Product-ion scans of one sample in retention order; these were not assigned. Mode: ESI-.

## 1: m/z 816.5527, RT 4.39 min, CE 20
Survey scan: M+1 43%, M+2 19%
m/z (Th):
769.575; 757.560; 756.582; 600.248; 504.309; 494.320; 282.251; 281.237; 279.237; 270.236; 269.250; 267.240; 224.072; 180.831
relative abundance:
19; 36; 16; 15; 22; 13; 9; 15; 100; 9; 17; 15; 10; 15

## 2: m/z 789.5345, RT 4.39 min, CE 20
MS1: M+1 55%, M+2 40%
m/z (Th):
789.532; 754.687; 730.531; 281.258; 281.239; 279.248; 277.210
relative abundance:
100; 21; 58; 58; 58; 42; 90

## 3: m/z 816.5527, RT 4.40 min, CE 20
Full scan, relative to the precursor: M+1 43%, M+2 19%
m/z (Th):
816.562; 769.579; 757.557; 756.556; 743.510; 742.548; 420.274; 293.247; 280.230; 279.254; 279.229; 269.253; 267.226; 255.234
relative abundance:
11; 18; 23; 100; 9; 5; 23; 6; 10; 5; 62; 26; 24; 9

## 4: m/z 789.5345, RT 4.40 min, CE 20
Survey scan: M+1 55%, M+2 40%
m/z (Th):
789.526; 787.594; 754.581; 742.552; 742.517; 730.547; 730.385; 384.355; 383.335; 284.275; 282.262; 281.253; 255.234; 110.977
relative abundance:
34; 24; 100; 40; 27; 39; 22; 49; 41; 22; 21; 71; 22; 37

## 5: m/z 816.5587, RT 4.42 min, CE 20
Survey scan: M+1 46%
m/z (Th):
757.548; 756.589; 756.489; 554.694; 282.258; 281.261; 279.230; 278.215; 269.256; 168.042
relative abundance:
9; 11; 21; 12; 6; 15; 100; 6; 6; 5

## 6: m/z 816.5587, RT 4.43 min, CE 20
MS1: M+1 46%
m/z (Th):
759.522; 756.563; 744.581; 506.304; 474.327; 427.146; 281.244; 280.239; 279.230; 269.245; 224.067
relative abundance:
7; 31; 3; 6; 4; 3; 9; 54; 100; 3; 11

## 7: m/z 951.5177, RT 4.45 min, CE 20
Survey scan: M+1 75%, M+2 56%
m/z (Th):
951.511; 907.511; 906.520; 905.516; 628.215; 627.214; 626.208; 557.194; 556.195; 555.187; 554.183; 542.171; 541.167; 540.162
relative abundance:
100; 7; 7; 9; 7; 11; 6; 7; 18; 43; 15; 4; 10; 19

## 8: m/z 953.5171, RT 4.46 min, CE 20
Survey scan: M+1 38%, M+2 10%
m/z (Th):
953.518; 951.511; 907.512; 906.511; 628.204; 627.207; 626.203; 557.189; 556.191; 555.189; 554.182; 542.169; 541.169; 540.160
relative abundance:
100; 44; 10; 10; 12; 13; 6; 20; 34; 46; 13; 10; 19; 22

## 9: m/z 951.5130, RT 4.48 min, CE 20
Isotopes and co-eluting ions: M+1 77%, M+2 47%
m/z (Th):
951.514; 907.506; 906.514; 905.508; 628.207; 627.209; 626.200; 557.196; 556.193; 555.189; 554.182; 553.179; 541.167; 540.165
relative abundance:
100; 5; 8; 10; 4; 9; 10; 7; 19; 43; 14; 4; 7; 19

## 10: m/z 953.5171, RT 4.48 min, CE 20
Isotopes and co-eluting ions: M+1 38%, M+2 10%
m/z (Th):
953.515; 951.518; 907.518; 906.497; 905.504; 628.216; 627.214; 557.189; 556.192; 555.190; 554.180; 542.163; 541.165; 540.163
relative abundance:
100; 45; 9; 12; 8; 10; 14; 25; 44; 41; 12; 13; 13; 15

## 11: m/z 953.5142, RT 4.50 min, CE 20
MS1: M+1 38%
m/z (Th):
953.517; 951.520; 907.495; 906.501; 905.517; 628.207; 627.211; 557.190; 556.186; 555.190; 554.174; 542.169; 541.168; 540.170
relative abundance:
100; 53; 10; 13; 11; 14; 10; 18; 42; 45; 10; 11; 16; 19

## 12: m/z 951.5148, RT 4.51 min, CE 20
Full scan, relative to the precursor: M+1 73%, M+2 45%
m/z (Th):
951.514; 907.513; 906.505; 905.506; 627.213; 626.204; 557.185; 556.194; 555.190; 554.180; 553.176; 542.167; 541.176; 540.168
relative abundance:
100; 5; 9; 8; 10; 9; 5; 17; 41; 12; 6; 4; 9; 15

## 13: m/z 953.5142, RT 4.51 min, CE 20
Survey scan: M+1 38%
m/z (Th):
953.522; 951.517; 907.507; 906.513; 629.206; 627.203; 557.187; 556.193; 555.193; 554.177; 542.163; 541.167; 540.176; 446.690
relative abundance:
100; 62; 12; 15; 8; 14; 11; 39; 39; 20; 6; 18; 18; 8

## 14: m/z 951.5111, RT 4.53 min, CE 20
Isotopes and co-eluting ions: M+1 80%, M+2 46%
m/z (Th):
951.514; 907.510; 906.513; 905.503; 628.221; 627.222; 626.215; 610.216; 557.183; 556.197; 555.190; 554.178; 541.179; 540.169
relative abundance:
100; 5; 5; 11; 10; 8; 7; 3; 5; 21; 43; 13; 8; 19

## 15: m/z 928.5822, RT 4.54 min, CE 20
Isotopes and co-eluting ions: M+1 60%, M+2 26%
m/z (Th):
497.262; 236.981; 235.080; 160.982; 159.988; 159.975; 158.977; 140.982; 100.933
relative abundance:
5; 5; 6; 10; 7; 43; 100; 10; 25

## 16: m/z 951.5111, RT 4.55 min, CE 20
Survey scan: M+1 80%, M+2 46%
m/z (Th):
951.517; 908.524; 906.487; 905.511; 628.216; 626.196; 556.185; 555.199; 555.166; 554.181; 553.189; 551.197; 541.182; 540.161
relative abundance:
100; 8; 5; 10; 4; 7; 21; 27; 35; 21; 4; 6; 7; 35

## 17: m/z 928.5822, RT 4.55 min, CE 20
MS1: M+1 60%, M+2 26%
m/z (Th):
603.225; 159.987; 159.046; 158.976; 156.980; 100.935
relative abundance:
24; 41; 30; 100; 11; 22

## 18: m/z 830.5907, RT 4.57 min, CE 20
m/z (Th):
772.571; 771.599; 771.556; 770.759; 770.572; 673.219; 506.336; 283.270; 282.251; 281.251; 279.232
relative abundance:
8; 14; 17; 4; 61; 6; 8; 3; 27; 100; 5

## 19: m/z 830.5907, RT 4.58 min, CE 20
m/z (Th):
830.592; 772.540; 771.571; 770.573; 283.268; 282.256; 281.250; 280.228
relative abundance:
4; 3; 20; 43; 4; 10; 100; 4

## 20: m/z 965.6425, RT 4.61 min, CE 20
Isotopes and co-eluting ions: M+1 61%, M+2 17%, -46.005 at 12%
m/z (Th):
953.516; 921.623; 920.618; 919.644; 681.407; 664.413; 663.395; 635.357; 415.160; 397.136; 379.134; 284.265; 283.273; 255.239
relative abundance:
13; 44; 16; 100; 20; 33; 22; 35; 31; 70; 21; 28; 65; 38

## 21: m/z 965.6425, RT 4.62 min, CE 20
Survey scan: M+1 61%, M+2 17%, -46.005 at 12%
m/z (Th):
919.628; 681.386; 663.401; 658.326; 653.376; 635.391; 415.148; 397.135; 379.130; 287.083; 284.264; 283.267; 255.230; 143.036
relative abundance:
66; 48; 27; 11; 32; 15; 13; 100; 21; 14; 56; 73; 57; 10

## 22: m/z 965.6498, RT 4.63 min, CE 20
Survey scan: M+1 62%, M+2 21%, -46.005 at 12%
m/z (Th):
920.637; 919.637; 663.390; 398.145; 397.131; 379.133; 283.274; 283.253; 255.231; 235.081; 125.027; 125.018; 113.021; 101.021
relative abundance:
21; 44; 91; 26; 100; 45; 64; 62; 72; 21; 22; 95; 34; 24

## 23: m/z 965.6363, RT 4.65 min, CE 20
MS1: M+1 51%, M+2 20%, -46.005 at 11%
m/z (Th):
919.668; 681.392; 663.399; 654.378; 397.133; 379.122; 323.106; 288.079; 283.273; 256.243; 255.250; 255.231; 125.033; 125.021
relative abundance:
41; 29; 52; 16; 100; 96; 23; 16; 54; 24; 16; 41; 23; 38

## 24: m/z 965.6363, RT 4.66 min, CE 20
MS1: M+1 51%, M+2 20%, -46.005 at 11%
m/z (Th):
920.658; 919.650; 681.404; 664.388; 663.380; 415.122; 397.155; 397.133; 283.272; 255.242; 255.221; 221.076; 160.060; 101.029
relative abundance:
24; 100; 28; 16; 43; 27; 30; 28; 38; 17; 20; 22; 17; 32

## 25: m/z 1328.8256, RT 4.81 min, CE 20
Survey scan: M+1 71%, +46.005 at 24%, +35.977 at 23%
m/z (Th):
1328.835; 1166.752; 1004.682; 986.710; 545.171; 438.404; 425.135; 383.362; 341.118; 263.081; 161.054; 161.037; 143.036; 113.020
relative abundance:
100; 1; 3; 2; 6; 3; 1; 2; 5; 1; 5; 1; 1; 2

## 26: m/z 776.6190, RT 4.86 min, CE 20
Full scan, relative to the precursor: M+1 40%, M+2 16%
m/z (Th):
776.616; 764.950; 745.577; 651.008; 592.571; 497.571; 478.805; 110.985; 101.027
relative abundance:
100; 2; 6; 2; 2; 2; 3; 53; 2

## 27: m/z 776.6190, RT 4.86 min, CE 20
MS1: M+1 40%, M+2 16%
m/z (Th):
776.622; 388.922; 281.926; 110.985
relative abundance:
100; 2; 1; 36

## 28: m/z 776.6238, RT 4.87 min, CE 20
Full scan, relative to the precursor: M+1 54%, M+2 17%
m/z (Th):
776.616; 704.556; 110.986
relative abundance:
100; 2; 56

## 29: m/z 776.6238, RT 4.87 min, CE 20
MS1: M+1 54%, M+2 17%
m/z (Th):
776.620; 393.266; 110.986
relative abundance:
100; 2; 36

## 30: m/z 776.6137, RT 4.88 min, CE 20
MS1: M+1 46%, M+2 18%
m/z (Th):
776.617; 410.282; 110.987
relative abundance:
100; 3; 54

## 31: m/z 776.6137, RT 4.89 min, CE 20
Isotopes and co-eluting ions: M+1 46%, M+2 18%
m/z (Th):
776.620; 426.870; 111.071; 111.052; 110.986
relative abundance:
100; 2; 2; 3; 43

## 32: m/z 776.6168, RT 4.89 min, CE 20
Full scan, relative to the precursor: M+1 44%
m/z (Th):
776.613; 759.617; 528.151; 110.985
relative abundance:
100; 1; 2; 36

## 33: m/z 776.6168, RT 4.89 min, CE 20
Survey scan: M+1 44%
m/z (Th):
776.619; 763.110; 673.553; 672.862; 383.365; 320.715; 152.998; 110.986; 110.979
relative abundance:
100; 1; 1; 1; 1; 1; 4; 26; 21

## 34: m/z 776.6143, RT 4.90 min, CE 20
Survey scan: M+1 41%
m/z (Th):
776.620; 205.929; 110.985
relative abundance:
100; 4; 65

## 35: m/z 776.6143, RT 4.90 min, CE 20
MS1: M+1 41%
m/z (Th):
776.619; 635.523; 110.985
relative abundance:
100; 2; 48

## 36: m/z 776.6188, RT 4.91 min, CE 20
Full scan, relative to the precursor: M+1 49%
m/z (Th):
776.621; 111.992; 111.074; 110.985
relative abundance:
100; 2; 5; 42

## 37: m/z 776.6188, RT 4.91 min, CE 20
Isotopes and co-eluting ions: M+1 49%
m/z (Th):
776.616; 763.190; 110.984
relative abundance:
100; 2; 31

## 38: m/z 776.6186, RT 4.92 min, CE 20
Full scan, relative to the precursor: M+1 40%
m/z (Th):
776.617; 763.227; 110.986
relative abundance:
100; 2; 47

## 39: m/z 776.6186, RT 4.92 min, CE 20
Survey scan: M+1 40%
m/z (Th):
776.623; 110.985
relative abundance:
100; 54

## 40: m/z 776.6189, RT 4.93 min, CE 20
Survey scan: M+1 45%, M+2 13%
m/z (Th):
776.617; 609.544; 341.005; 111.989; 111.026; 110.985
relative abundance:
100; 3; 2; 2; 4; 50

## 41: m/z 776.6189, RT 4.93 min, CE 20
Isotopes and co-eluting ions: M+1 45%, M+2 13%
m/z (Th):
776.620; 679.636; 505.182; 110.986
relative abundance:
100; 2; 1; 46

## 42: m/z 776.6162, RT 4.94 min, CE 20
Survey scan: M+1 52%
m/z (Th):
776.625; 525.419; 475.797; 175.042; 111.993; 110.984
relative abundance:
100; 5; 18; 2; 2; 53

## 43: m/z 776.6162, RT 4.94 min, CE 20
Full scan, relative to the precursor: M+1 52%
m/z (Th):
776.619; 728.391; 586.525; 532.437; 383.353; 217.109; 202.956; 202.096; 110.990; 110.983
relative abundance:
100; 3; 1; 1; 2; 2; 1; 2; 15; 22

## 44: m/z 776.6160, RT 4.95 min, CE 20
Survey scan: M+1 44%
m/z (Th):
776.609; 748.522; 702.496; 603.861; 111.986; 111.088; 111.052; 110.985
relative abundance:
100; 1; 2; 1; 3; 3; 4; 42

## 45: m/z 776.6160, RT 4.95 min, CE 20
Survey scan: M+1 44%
m/z (Th):
776.619; 717.006; 565.680; 113.151; 110.986
relative abundance:
100; 2; 1; 3; 34

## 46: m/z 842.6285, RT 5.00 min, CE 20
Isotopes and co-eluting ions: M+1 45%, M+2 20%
m/z (Th):
832.604; 798.651; 797.641; 796.637; 791.393; 777.631; 755.558; 634.616; 616.568; 475.321; 339.334; 280.226; 279.243; 152.998
relative abundance:
7; 7; 46; 100; 7; 9; 33; 10; 21; 16; 13; 25; 20; 12

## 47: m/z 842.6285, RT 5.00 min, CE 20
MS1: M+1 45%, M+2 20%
m/z (Th):
798.651; 796.608; 757.568; 756.563; 493.342; 489.273; 475.342; 410.418; 340.318; 339.332; 279.222; 179.059; 161.049; 152.997
relative abundance:
14; 17; 100; 24; 24; 12; 34; 15; 48; 22; 41; 10; 11; 13

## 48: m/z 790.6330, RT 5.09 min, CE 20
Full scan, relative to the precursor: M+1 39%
m/z (Th):
790.628; 760.176; 449.746; 397.373; 278.917; 255.228; 234.986; 110.987; 110.978
relative abundance:
100; 3; 1; 3; 1; 2; 1; 39; 19

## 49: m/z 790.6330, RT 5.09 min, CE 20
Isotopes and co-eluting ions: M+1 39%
m/z (Th):
790.627; 162.019; 110.985
relative abundance:
100; 1; 41

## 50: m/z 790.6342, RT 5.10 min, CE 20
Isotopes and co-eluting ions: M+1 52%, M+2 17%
m/z (Th):
790.631; 110.984
relative abundance:
100; 48

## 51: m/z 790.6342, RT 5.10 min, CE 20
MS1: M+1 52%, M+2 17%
m/z (Th):
790.635; 678.587; 355.771; 291.204; 111.056; 110.990; 110.982
relative abundance:
100; 1; 1; 1; 1; 12; 23

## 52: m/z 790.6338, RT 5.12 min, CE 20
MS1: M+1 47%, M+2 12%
m/z (Th):
790.634; 150.054; 110.984
relative abundance:
100; 6; 55

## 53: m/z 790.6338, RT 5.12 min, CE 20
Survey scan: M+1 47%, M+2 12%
m/z (Th):
790.629; 788.434; 777.010; 434.774; 307.890; 214.271; 111.041; 110.994; 110.985
relative abundance:
100; 1; 1; 2; 1; 1; 1; 5; 28

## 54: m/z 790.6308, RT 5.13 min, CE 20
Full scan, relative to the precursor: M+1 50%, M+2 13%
m/z (Th):
790.632; 410.261; 393.279; 222.901; 110.986
relative abundance:
100; 2; 3; 2; 47

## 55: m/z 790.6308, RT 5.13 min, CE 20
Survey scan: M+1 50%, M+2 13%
m/z (Th):
790.624; 788.578; 574.576; 392.248; 368.825; 112.988; 110.985
relative abundance:
100; 1; 2; 1; 1; 1; 25

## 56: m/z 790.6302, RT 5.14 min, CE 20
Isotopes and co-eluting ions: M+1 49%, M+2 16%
m/z (Th):
790.632; 277.245; 174.934; 110.986
relative abundance:
100; 2; 2; 44

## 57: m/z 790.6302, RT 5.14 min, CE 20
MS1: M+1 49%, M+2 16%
m/z (Th):
790.632; 111.985; 110.984
relative abundance:
100; 2; 56

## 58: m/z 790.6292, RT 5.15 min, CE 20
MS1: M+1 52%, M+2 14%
m/z (Th):
790.632; 758.614; 742.509; 626.584; 433.167; 411.269; 279.233; 185.084; 129.013; 111.991; 110.985
relative abundance:
100; 1; 1; 1; 1; 2; 2; 2; 2; 2; 33

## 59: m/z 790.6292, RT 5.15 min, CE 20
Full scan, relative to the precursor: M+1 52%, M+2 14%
m/z (Th):
790.636; 742.586; 526.972; 399.911; 351.347; 273.933; 255.220; 110.987
relative abundance:
100; 2; 4; 1; 2; 2; 1; 34

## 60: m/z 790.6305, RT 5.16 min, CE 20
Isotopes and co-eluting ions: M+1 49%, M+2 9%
m/z (Th):
790.626; 777.984; 715.473; 267.202; 111.038; 110.985
relative abundance:
100; 2; 1; 3; 14; 45

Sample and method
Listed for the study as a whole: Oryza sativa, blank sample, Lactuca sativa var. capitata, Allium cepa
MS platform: Waters Xevo G2 Q-Tof
Sample: organism: Ananas comosus; tissue: vegetative shoot apex, leaf
Data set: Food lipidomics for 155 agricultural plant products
